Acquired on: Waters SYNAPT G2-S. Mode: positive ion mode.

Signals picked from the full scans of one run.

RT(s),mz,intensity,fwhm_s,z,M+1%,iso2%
191,246.858,2.7e2,25,-,-,-
191,158.968,2.3e2,8,-,-,-
191,186.897,1.9e2,12,-,-,-
192,116.022,3.3e2,7,-,-,-
192,270.916,1.8e2,12,-,-,-
192,230.887,6.6e2,28,-,-,-
192,125.981,5.4e2,4,-,-,-
192,187.123,2.4e2,20,-,-,-
194,209.977,4.3e2,5,-,-,-
194,184.988,4.2e2,9,-,-,-
194,156.956,1.8e2,14,-,-,-
195,170.092,2.1e2,10,-,-,-
195,112.961,2.0e2,9,-,-,-
195,114.963,1.3e2,13,-,-,-
195,173.926,3.0e2,13,-,-,-
195,145.030,2.5e2,6,-,-,-
195,145.949,2.5e2,6,-,-,-
195,96.965,1.6e2,19,-,-,-
195,92.992,1.5e2,17,-,-,-
195,160.958,1.3e2,12,-,-,-
195,235.165,9.2e1,6,-,-,-
196,137.959,6.1e2,14,-,-,-
196,183.109,3.1e2,6,-,-,-
196,189.933,2.1e2,23,-,-,-
196,167.101,9.1e1,5,-,-,-
197,111.962,4.7e2,12,-,-,-
197,131.997,1.9e2,20,-,-,-
197,182.024,1.8e2,13,-,-,-
197,189.937,1.6e2,9,-,-,-
197,159.110,1.6e2,30,-,-,-
198,190.932,1.8e2,11,-,-,-
198,174.144,1.8e2,7,-,-,-
198,78.978,1.4e2,8,-,-,-
198,232.943,1.4e2,12,-,-,-
200,191.914,2.7e2,7,-,-,-
200,168.924,1.8e2,7,-,-,-
200,282.902,1.2e2,8,-,-,-
203,200.141,3.6e2,10,-,-,-
203,177.946,2.8e2,8,-,-,-
203,172.129,2.0e2,20,-,-,-
203,219.935,1.1e2,7,-,-,-
204,149.020,1.7e2,8,-,-,-
205,92.960,4.1e2,9,-,-,-
205,192.154,3.5e2,8,-,-,-
205,260.936,2.9e2,12,-,-,-
205,179.059,2.9e2,15,-,-,-
205,250.115,1.5e2,16,-,-,-
205,142.953,1.3e2,8,-,-,-
206,168.950,2.4e2,12,-,-,-
206,162.932,2.3e2,28,-,-,-
206,220.932,1.9e2,13,-,-,-
206,268.907,1.6e2,14,-,-,-
208,139.959,3.6e2,6,-,-,-
208,272.878,2.5e2,5,-,-,-
208,207.982,2.1e2,16,-,-,-
208,183.108,1.5e2,6,-,-,-
209,94.957,2.7e2,15,-,-,-
209,171.924,1.3e2,8,-,-,-
209,133.921,1.2e2,11,-,-,-
210,193.925,3.9e2,10,-,-,-
210,200.140,3.6e2,7,-,-,-
210,226.898,1.7e2,13,-,-,-
210,140.063,1.7e2,18,-,-,-
210,157.998,1.7e2,13,-,-,-
210,116.022,1.5e2,12,-,-,-
210,219.931,1.2e2,12,-,-,-
211,140.960,5.5e2,4,-,-,-
211,125.980,5.0e2,10,-,-,-
211,131.925,4.6e2,6,-,-,-
211,99.962,4.2e2,11,-,-,-
211,88.974,1.8e2,10,-,-,-
211,168.994,1.4e2,6,-,-,-
211,160.960,1.4e2,11,-,-,-
211,193.902,1.2e2,13,-,-,-
212,138.959,3.0e2,9,-,-,-
213,199.176,3.4e2,13,-,-,-
213,284.235,3.4e2,28,-,-,-
213,154.986,1.8e2,12,-,-,-
213,190.934,1.6e2,13,-,-,-
213,270.920,1.1e2,7,-,-,-
213,181.119,9.1e1,10,-,-,-
215,102.007,4.0e2,13,-,-,-
215,91.048,1.6e2,7,-,-,-
216,161.006,5.4e2,25,-,-,-
216,174.122,2.0e2,26,-,-,-
217,186.917,1.2e2,4,-,-,-
218,183.109,2.3e2,17,-,-,-
218,262.859,2.1e2,8,-,-,-
218,127.949,2.0e2,29,-,-,-
218,183.091,1.5e2,11,-,-,-
219,134.937,5.8e2,14,-,-,-
219,112.963,2.7e2,7,-,-,-
219,250.119,1.8e2,10,-,-,-
220,118.081,3.0e2,10,-,-,-
220,114.960,3.0e2,11,-,-,-
220,103.949,2.1e2,17,-,-,-
220,219.171,1.6e2,18,-,-,-
220,140.956,1.6e2,4,-,-,-
220,78.977,1.4e2,6,-,-,-
221,141.929,2.3e2,28,-,-,-
